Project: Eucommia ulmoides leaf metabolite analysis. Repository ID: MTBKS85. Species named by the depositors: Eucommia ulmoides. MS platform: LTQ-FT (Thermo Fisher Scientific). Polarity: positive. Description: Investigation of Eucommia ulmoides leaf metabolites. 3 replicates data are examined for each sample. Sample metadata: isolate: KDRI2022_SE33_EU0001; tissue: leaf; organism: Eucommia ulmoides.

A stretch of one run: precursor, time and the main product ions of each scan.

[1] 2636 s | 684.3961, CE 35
666.374 (100), 472.379 (28), 648.749 (13), 612.167 (12), 629.716 (11), 453.251 (10), 625.476 (10), 627.229 (8), 595.805 (8), 507.028 (8)

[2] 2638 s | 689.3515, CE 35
465.222 (100)

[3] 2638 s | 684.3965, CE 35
666.353 (100), 544.571 (17), 428.858 (15), 557.101 (13), 454.146 (11), 508.325 (11), 355.725 (11), 446.331 (11), 642.467 (11), 598.882 (9)

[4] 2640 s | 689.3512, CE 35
465.264 (100)

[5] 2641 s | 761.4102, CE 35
469.250 (100), 533.315 (51)

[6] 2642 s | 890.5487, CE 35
581.288 (100), 871.487 (73), 551.374 (68), 872.532 (59), 583.317 (55), 854.642 (40), 817.050 (38), 761.174 (33), 808.313 (33), 675.481 (33)

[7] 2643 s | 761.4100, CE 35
469.216 (100), 533.331 (55), 599.376 (3), 315.289 (3)

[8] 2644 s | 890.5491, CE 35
872.411 (100), 816.970 (71), 549.380 (55), 581.378 (49), 582.321 (40), 760.385 (36), 793.466 (34), 551.381 (32), 843.698 (30), 583.371 (29)

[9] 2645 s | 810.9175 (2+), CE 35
736.363 (100), 737.009 (70), 679.827 (57), 680.535 (35), 788.110 (31), 1164.535 (27), 666.112 (23), 1165.562 (14), 722.361 (14), 1065.484 (13)

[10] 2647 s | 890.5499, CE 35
816.963 (100), 581.356 (80), 872.566 (72), 871.523 (60), 801.813 (43), 583.441 (42), 597.225 (41), 760.516 (37), 533.286 (32), 513.188 (31)

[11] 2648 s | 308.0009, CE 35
280.038 (100), 244.032 (91), 265.949 (52), 202.002 (28), 245.049 (13), 209.080 (10), 175.014 (9), 208.063 (8), 180.046 (4), 238.014 (3)

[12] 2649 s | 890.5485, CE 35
872.449 (100), 551.226 (73), 597.334 (64), 581.254 (58), 531.427 (49), 817.056 (44), 549.360 (39), 566.376 (38), 802.874 (32), 761.519 (31)

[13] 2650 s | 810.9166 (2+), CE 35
736.580 (100), 680.069 (53), 788.095 (17), 1164.507 (17), 722.614 (15), 666.097 (15), 1165.560 (9), 1065.452 (8), 737.463 (7), 1221.571 (7)

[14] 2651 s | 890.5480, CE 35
871.413 (100), 581.302 (71), 872.494 (69), 801.972 (54), 549.442 (52), 439.309 (48), 551.418 (47), 675.223 (47), 817.084 (47), 513.346 (45)

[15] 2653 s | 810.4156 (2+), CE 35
736.576 (100), 680.084 (55), 788.094 (19), 1164.543 (18), 722.640 (14), 666.121 (13), 1165.586 (10), 737.483 (8), 1065.519 (7), 1221.581 (6)

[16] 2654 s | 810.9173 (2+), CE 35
736.583 (100), 679.858 (33), 680.483 (23), 1164.510 (18), 666.046 (14), 722.607 (13), 787.883 (12), 788.528 (10), 737.454 (9), 793.495 (9)

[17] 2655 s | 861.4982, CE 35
569.332 (100), 533.307 (66), 551.361 (6), 791.363 (4), 570.372 (4), 699.484 (4)

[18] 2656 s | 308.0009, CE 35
279.993 (100), 244.045 (88), 265.941 (54), 201.983 (28), 245.060 (12), 209.103 (9), 174.962 (9), 208.084 (8), 180.039 (4)

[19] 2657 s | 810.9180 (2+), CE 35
736.572 (100), 679.854 (35), 680.494 (23), 1164.515 (19), 666.113 (15), 787.903 (10), 788.533 (9), 1165.542 (9), 1065.467 (8), 722.417 (8)

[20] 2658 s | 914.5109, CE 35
896.441 (100), 895.515 (72), 751.263 (19), 828.405 (19), 752.405 (14), 826.599 (14), 701.558 (14), 681.366 (12), 827.613 (11), 868.116 (11)

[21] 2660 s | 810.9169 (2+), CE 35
736.576 (100), 679.800 (31), 680.460 (27), 788.082 (19), 1164.531 (18), 1165.551 (9), 793.210 (9), 665.864 (9), 722.377 (8), 1065.474 (7)

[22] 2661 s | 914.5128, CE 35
896.433 (100), 895.526 (38), 681.389 (24), 682.439 (20), 785.468 (15), 832.273 (14), 826.593 (14), 827.771 (13), 605.473 (12), 853.765 (11)

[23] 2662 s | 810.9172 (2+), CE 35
736.398 (100), 737.091 (81), 679.824 (49), 680.489 (42), 788.091 (34), 1164.540 (31), 666.126 (21), 722.683 (20), 1165.617 (16), 1065.467 (14)

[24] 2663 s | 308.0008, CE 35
280.011 (100), 244.044 (92), 265.938 (56), 201.983 (29), 245.115 (13), 209.165 (9), 175.078 (9), 208.053 (7), 238.073 (3), 180.056 (3)

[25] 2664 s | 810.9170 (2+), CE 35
736.581 (100), 680.069 (52), 788.119 (18), 1164.497 (17), 722.649 (15), 665.878 (9), 1165.554 (9), 737.405 (9), 793.222 (8), 1221.542 (8)

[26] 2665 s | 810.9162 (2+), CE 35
736.385 (100), 680.039 (88), 737.000 (80), 1164.510 (30), 788.126 (30), 666.075 (25), 722.665 (23), 1165.576 (16), 793.620 (14), 1065.487 (13)

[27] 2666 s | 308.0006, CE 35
280.011 (100), 244.053 (90), 266.019 (49), 201.986 (30), 245.055 (12), 175.026 (9), 209.106 (9), 208.083 (7), 180.054 (3)

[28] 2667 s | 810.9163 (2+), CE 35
736.369 (100), 680.053 (77), 737.017 (67), 1164.559 (27), 788.103 (26), 1165.565 (15), 793.615 (14), 1221.520 (13), 1065.482 (13), 665.857 (12)

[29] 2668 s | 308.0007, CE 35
280.007 (100), 244.045 (89), 265.940 (54), 201.957 (28), 245.142 (13), 209.158 (10), 174.993 (8), 208.087 (8), 237.979 (3), 180.103 (3)

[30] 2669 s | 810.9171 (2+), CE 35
736.586 (100), 680.064 (54), 666.060 (16), 1164.509 (15), 722.622 (15), 787.886 (10), 1165.529 (10), 788.583 (9), 1065.467 (8), 1221.541 (8)

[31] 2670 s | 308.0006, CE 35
280.018 (100), 244.060 (90), 265.949 (52), 201.990 (30), 245.057 (13), 174.953 (9), 209.079 (9), 208.056 (8), 180.080 (4)

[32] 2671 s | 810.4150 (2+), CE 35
736.648 (100), 680.050 (52), 788.132 (18), 666.046 (16), 1164.503 (16), 722.645 (14), 1165.515 (10), 1065.477 (7), 1221.591 (7), 793.274 (6)

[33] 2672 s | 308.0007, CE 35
280.028 (100), 244.038 (94), 265.978 (56), 201.990 (29), 245.121 (12), 209.086 (9), 175.014 (9), 208.053 (8), 180.139 (4), 237.965 (3)

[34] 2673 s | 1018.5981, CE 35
1000.521 (100), 711.466 (21), 695.510 (15), 855.479 (12), 517.374 (12), 647.818 (8), 739.447 (8), 549.293 (7), 874.427 (7), 856.473 (7)

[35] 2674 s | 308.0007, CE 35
280.030 (100), 244.024 (86), 266.029 (51), 201.981 (29), 245.042 (12), 209.140 (10), 175.075 (8), 208.031 (8), 180.161 (4)

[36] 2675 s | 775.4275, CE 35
465.247 (100), 551.296 (76), 677.407 (20), 453.268 (6), 757.510 (5), 663.329 (5), 467.271 (3), 439.291 (3), 333.242 (3)

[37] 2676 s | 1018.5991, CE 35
1000.353 (100), 711.376 (65), 856.281 (19), 857.457 (10), 695.342 (9), 974.221 (8), 732.333 (7), 570.624 (7), 591.403 (6), 838.444 (6)

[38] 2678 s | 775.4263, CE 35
465.260 (100), 551.311 (85), 677.380 (12), 453.276 (7), 663.361 (5), 613.387 (4), 757.450 (3), 439.226 (3)

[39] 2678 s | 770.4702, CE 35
573.244 (100), 607.502 (39), 752.400 (30), 716.931 (26), 735.218 (24), 555.351 (21), 608.504 (20), 717.544 (17), 475.332 (16), 465.309 (15)

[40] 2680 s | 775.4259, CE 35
551.328 (100), 465.280 (98), 677.342 (11), 453.266 (8), 663.404 (5), 439.233 (5), 613.490 (4)

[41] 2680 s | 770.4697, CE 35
573.205 (100), 607.474 (37), 475.305 (33), 734.966 (33), 555.380 (27), 752.415 (26), 717.125 (18), 751.252 (13), 608.489 (13), 544.613 (12)

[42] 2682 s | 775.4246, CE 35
551.289 (100), 465.259 (87), 677.384 (8), 453.327 (7), 663.401 (5), 552.388 (5), 439.264 (3), 333.191 (3)

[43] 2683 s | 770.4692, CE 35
573.396 (100), 717.112 (77), 607.536 (45), 608.576 (41), 734.972 (34), 555.469 (32), 752.488 (31), 751.404 (26), 657.384 (23), 547.177 (22)

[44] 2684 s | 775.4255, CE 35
551.297 (100), 465.247 (82), 677.368 (10), 453.276 (8), 663.440 (5), 439.251 (4), 552.282 (4), 613.345 (3)

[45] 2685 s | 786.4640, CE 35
435.332 (100), 624.449 (89), 623.344 (84), 768.416 (65), 767.377 (44), 751.195 (31), 555.324 (31), 588.407 (28), 553.368 (25), 579.389 (22)

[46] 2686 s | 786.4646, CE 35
435.301 (100), 623.498 (67), 767.479 (66), 555.338 (52), 624.471 (48), 571.360 (34), 768.372 (33), 750.156 (30), 281.235 (22), 732.702 (20)

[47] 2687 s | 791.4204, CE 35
705.357 (100), 565.376 (14), 773.436 (12), 637.430 (11), 465.281 (10), 663.355 (6), 607.292 (6), 579.345 (6), 625.425 (4), 481.236 (4)

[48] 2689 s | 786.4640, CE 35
435.365 (100), 624.387 (44), 555.326 (40), 767.372 (28), 768.250 (25), 553.536 (22), 623.455 (19), 461.285 (19), 449.444 (18), 588.384 (14)

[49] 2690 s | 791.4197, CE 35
705.364 (100), 663.333 (18), 773.401 (14), 565.310 (13), 637.374 (10), 465.291 (10), 579.344 (6), 607.300 (6), 481.236 (4), 625.312 (4)

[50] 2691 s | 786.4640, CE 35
435.283 (100), 449.401 (59), 623.888 (53), 768.576 (50), 461.435 (42), 767.756 (39), 624.503 (35), 281.190 (32), 555.266 (31), 623.105 (30)

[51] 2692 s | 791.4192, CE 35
705.359 (100), 663.337 (48), 773.395 (21), 565.337 (12), 465.241 (11), 637.434 (10), 579.346 (7), 481.249 (5), 607.358 (4), 567.328 (4)

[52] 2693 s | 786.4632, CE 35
435.204 (100), 461.368 (91), 767.592 (79), 768.538 (76), 624.410 (74), 623.356 (69), 555.444 (63), 449.327 (54), 571.418 (43), 491.214 (41)

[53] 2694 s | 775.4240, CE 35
551.322 (100), 465.271 (82), 677.394 (15), 453.274 (11), 535.381 (8), 663.345 (5), 481.341 (4), 439.183 (4), 757.307 (4), 552.362 (3)

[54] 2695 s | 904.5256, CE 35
545.395 (100), 527.461 (33), 689.056 (32), 885.469 (27), 868.732 (20), 742.664 (13), 845.289 (12), 707.090 (12), 747.429 (11), 454.335 (11)

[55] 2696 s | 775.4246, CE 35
551.304 (100), 465.261 (72), 535.307 (19), 677.389 (14), 453.261 (11), 481.301 (10), 439.292 (4), 663.472 (4), 613.378 (4)

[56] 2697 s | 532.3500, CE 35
514.500 (100), 353.125 (44), 394.347 (29), 515.273 (26), 458.296 (23), 284.855 (22), 504.380 (21), 497.247 (21), 488.702 (19), 476.575 (19)

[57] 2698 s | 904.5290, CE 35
545.403 (100), 527.456 (54), 689.441 (50), 706.797 (34), 868.707 (28), 885.678 (25), 403.282 (17), 696.850 (16), 886.617 (14), 851.752 (13)

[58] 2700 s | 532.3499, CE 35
371.251 (100), 514.390 (91), 496.690 (48), 353.228 (44), 370.282 (40), 422.218 (32), 475.364 (31), 438.457 (29), 473.252 (27), 472.223 (23)

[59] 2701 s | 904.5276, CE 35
545.281 (100), 551.828 (44), 519.631 (41), 449.819 (33), 349.311 (33), 791.274 (31), 885.753 (30), 649.541 (30), 635.448 (29), 335.397 (29)

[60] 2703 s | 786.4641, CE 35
491.351 (100), 555.435 (67), 571.367 (37), 537.457 (30), 297.183 (27), 573.343 (20), 461.227 (17), 553.445 (14), 768.512 (13), 767.452 (13)

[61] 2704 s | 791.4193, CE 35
663.356 (100), 705.363 (97), 773.398 (39), 551.372 (10), 465.319 (9), 481.235 (9), 693.357 (4), 651.333 (4)

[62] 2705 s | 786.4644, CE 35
491.381 (100), 555.485 (66), 571.359 (53), 537.427 (34), 553.474 (24), 297.199 (23), 461.283 (22), 573.351 (21), 473.278 (16), 717.356 (16)

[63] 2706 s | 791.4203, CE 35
705.384 (100), 663.341 (89), 773.383 (35), 551.273 (11), 481.307 (9), 465.330 (7), 693.329 (4), 567.381 (4), 651.461 (3)

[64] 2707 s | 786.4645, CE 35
491.354 (100), 555.427 (87), 571.426 (53), 537.355 (36), 768.325 (20), 297.180 (20), 553.351 (17), 733.605 (17), 473.413 (15), 461.346 (13)

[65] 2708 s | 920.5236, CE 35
561.288 (100), 723.315 (32), 705.297 (22), 861.500 (18), 901.405 (16), 747.478 (16), 704.256 (15), 884.297 (13), 695.476 (13), 885.223 (13)

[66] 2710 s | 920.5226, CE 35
561.379 (100), 627.370 (32), 884.862 (31), 902.518 (26), 901.604 (25), 695.417 (23), 722.945 (22), 747.583 (22), 543.313 (18), 867.362 (16)

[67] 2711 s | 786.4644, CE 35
491.305 (100), 555.390 (74), 571.428 (48), 537.367 (32), 623.469 (24), 573.378 (22), 297.201 (21), 768.375 (17), 473.268 (16), 767.624 (16)

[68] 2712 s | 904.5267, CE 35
545.362 (100), 527.397 (41), 885.361 (20), 886.425 (19), 627.183 (13), 868.532 (13), 741.311 (10), 791.138 (10), 640.347 (10), 613.418 (9)

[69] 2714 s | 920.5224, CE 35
561.418 (100), 627.319 (55), 723.298 (46), 902.390 (43), 848.278 (34), 697.448 (34), 861.524 (33), 829.521 (33), 722.150 (30), 884.632 (30)

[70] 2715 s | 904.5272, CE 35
545.346 (100), 527.449 (22), 868.452 (18), 689.318 (18), 885.510 (17), 886.469 (11), 844.037 (10), 742.696 (10), 549.373 (9), 706.763 (9)

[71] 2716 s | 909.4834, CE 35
631.285 (100), 681.374 (54), 747.435 (14), 469.224 (13), 519.305 (5), 632.263 (3)

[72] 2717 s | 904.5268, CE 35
545.381 (100), 886.423 (68), 519.390 (65), 885.514 (53), 527.407 (45), 659.384 (18), 553.947 (18), 851.484 (18), 817.356 (16), 435.377 (16)

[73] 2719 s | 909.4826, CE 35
631.319 (100), 681.366 (58), 747.420 (14), 469.335 (13), 519.317 (5), 405.300 (3)

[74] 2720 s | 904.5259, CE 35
545.411 (100), 886.450 (86), 689.498 (52), 626.730 (46), 527.653 (40), 629.324 (35), 519.428 (32), 593.478 (31), 885.487 (29), 595.434 (27)

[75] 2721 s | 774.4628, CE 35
465.241 (100), 549.299 (81), 550.291 (65), 466.255 (59), 551.300 (6), 611.506 (4), 467.349 (3)

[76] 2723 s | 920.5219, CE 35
861.477 (100), 561.355 (75), 747.429 (56), 643.430 (34), 545.461 (34), 627.074 (32), 862.596 (30), 543.359 (29), 723.129 (28), 695.320 (27)

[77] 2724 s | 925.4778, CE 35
823.484 (100), 907.444 (98), 824.429 (65), 740.349 (53), 547.289 (48), 681.369 (48), 631.278 (40), 841.394 (39), 865.463 (31), 753.313 (29)

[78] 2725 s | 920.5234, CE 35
561.449 (100), 723.188 (85), 861.663 (78), 747.534 (52), 527.411 (44), 545.363 (36), 543.254 (35), 862.614 (31), 627.269 (30), 579.406 (24)

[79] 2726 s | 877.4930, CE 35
791.395 (100), 859.617 (15), 749.474 (15), 541.301 (12), 723.417 (10), 551.297 (10), 625.368 (9), 693.397 (8), 535.312 (7), 583.305 (7)

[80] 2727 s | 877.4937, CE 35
791.423 (100), 859.470 (20), 749.404 (18), 541.264 (13), 723.361 (11), 551.292 (10), 625.415 (10), 583.378 (9), 535.321 (8), 693.384 (8)

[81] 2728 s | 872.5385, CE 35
854.419 (100), 565.363 (86), 549.364 (77), 423.391 (76), 503.305 (63), 845.398 (55), 349.350 (55), 623.556 (50), 543.256 (50), 794.161 (49)

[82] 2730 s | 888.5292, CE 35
503.320 (100), 349.283 (86), 726.368 (68), 275.201 (61), 854.599 (56), 291.194 (54), 639.357 (53), 517.353 (49), 529.228 (47), 870.433 (45)

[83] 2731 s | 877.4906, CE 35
791.503 (100), 749.434 (33), 859.439 (25), 583.319 (14), 541.237 (13), 535.451 (12), 723.459 (11), 551.313 (11), 625.328 (11), 790.857 (8)

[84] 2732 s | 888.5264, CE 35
503.341 (100), 349.374 (85), 639.464 (73), 275.169 (71), 623.541 (69), 529.511 (68), 541.380 (63), 291.251 (58), 409.276 (57), 517.420 (52)

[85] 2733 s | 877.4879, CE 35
791.407 (100), 749.435 (45), 859.491 (26), 583.314 (14), 551.341 (12), 541.320 (12), 723.412 (10), 625.420 (9), 535.441 (8), 693.400 (8)

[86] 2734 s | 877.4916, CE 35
791.387 (100), 749.440 (47), 859.441 (27), 551.299 (13), 541.265 (13), 583.391 (13), 625.347 (12), 723.473 (10), 535.330 (9), 567.242 (8)

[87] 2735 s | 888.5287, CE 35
349.339 (100), 529.283 (78), 659.445 (72), 726.430 (69), 517.380 (69), 291.308 (68), 623.423 (63), 275.149 (51), 409.377 (45), 559.351 (40)

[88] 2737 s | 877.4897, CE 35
791.396 (100), 749.406 (43), 859.407 (23), 541.275 (17), 551.319 (13), 583.326 (11), 625.377 (11), 723.391 (10), 535.350 (8), 693.399 (7)

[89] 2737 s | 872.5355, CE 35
565.327 (100), 549.378 (73), 423.352 (64), 854.763 (57), 559.271 (55), 503.399 (47), 710.252 (43), 449.292 (40), 275.249 (39), 621.558 (38)

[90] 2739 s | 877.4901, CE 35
791.429 (100), 749.420 (41), 859.475 (22), 541.280 (14), 551.262 (12), 625.381 (11), 583.397 (10), 723.410 (9), 535.281 (8), 693.387 (7)

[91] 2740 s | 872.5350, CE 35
565.411 (100), 423.252 (100), 854.545 (99), 549.351 (97), 349.343 (92), 623.333 (63), 559.410 (61), 543.602 (58), 639.612 (57), 533.124 (54)

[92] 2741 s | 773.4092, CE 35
465.266 (100), 549.286 (80), 481.242 (55), 533.299 (48), 705.399 (5), 611.330 (5)

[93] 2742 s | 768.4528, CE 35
571.379 (100), 733.476 (47), 732.867 (27), 589.156 (25), 715.223 (21), 655.461 (21), 750.475 (20), 605.426 (18), 749.535 (17), 553.347 (12)

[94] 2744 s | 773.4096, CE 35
465.284 (100), 549.307 (92), 481.216 (36), 533.303 (26), 611.378 (4), 705.404 (3)

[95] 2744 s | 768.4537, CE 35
571.462 (100), 750.651 (53), 733.354 (49), 732.684 (35), 715.294 (33), 589.400 (21), 655.377 (19), 722.542 (17), 749.360 (16), 605.429 (13)

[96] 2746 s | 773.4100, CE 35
549.289 (100), 465.251 (91), 481.212 (26), 533.300 (16), 550.292 (4), 611.479 (3)

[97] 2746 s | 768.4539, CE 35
571.357 (100), 733.353 (51), 655.383 (41), 715.379 (29), 750.529 (21), 589.215 (20), 749.513 (17), 732.715 (17), 722.365 (14), 670.436 (14)

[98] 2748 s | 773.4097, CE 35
549.307 (100), 465.242 (78), 481.204 (21), 533.308 (12), 611.330 (4), 705.428 (3)

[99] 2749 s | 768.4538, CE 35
571.324 (100), 733.262 (94), 655.393 (89), 750.546 (46), 749.571 (25), 540.400 (25), 656.447 (24), 589.011 (21), 559.438 (20), 708.549 (20)

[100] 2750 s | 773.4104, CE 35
549.281 (100), 465.250 (74), 481.258 (19), 533.316 (12), 611.330 (4), 550.192 (3)
